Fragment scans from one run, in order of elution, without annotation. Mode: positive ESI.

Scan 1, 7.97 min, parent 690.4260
80.9504 2
133.0877 2
239.1097 2
690.4230 100

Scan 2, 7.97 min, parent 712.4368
89.0593 4
133.0881 2
177.1136 3
668.4103 3
712.4392 100

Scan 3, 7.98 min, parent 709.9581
177.1147 80
277.2198 96
325.2159 79
519.2641 100
669.4352 80

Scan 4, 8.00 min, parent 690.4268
133.0897 5
177.1114 2
690.4240 100

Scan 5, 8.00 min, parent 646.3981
128.9581 3
133.0871 3
646.3979 100

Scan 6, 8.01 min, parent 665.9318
133.0872 100
213.0962 51

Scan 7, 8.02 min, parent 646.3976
89.0626 2
133.0875 2
243.1190 2
643.3826 3
643.8875 2
644.0104 3
646.3978 100

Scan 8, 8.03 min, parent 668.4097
133.0860 5
624.9011 3
668.4084 100

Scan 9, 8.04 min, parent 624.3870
393.9705 2
475.9944 2
477.9886 3
540.0062 11
558.0173 3
622.0289 100
624.3845 5

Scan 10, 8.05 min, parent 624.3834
393.9732 2
477.9889 4
540.0065 11
558.0170 3
622.0286 100
624.3849 4

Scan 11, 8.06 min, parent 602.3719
89.0588 3
133.0866 5
239.1076 2
600.3752 2
602.3693 100

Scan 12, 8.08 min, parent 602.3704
89.0631 2
128.9533 4
133.0875 3
155.0689 3
277.2147 2
486.3614 2
599.3784 2
602.3710 100

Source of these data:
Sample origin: Homo sapiens
Acquired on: maXis
Study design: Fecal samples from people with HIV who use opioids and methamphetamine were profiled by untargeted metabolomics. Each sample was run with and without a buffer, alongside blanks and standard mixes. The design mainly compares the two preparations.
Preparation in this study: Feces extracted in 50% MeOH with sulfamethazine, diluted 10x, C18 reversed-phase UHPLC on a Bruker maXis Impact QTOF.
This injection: method: C18 RP-UHPLC, Bruker maXis Impact; treatment: with buffer; extract: 50% methanol; clinical group: HIV infection with opioid and methamphetamine addiction; material: feces
Project: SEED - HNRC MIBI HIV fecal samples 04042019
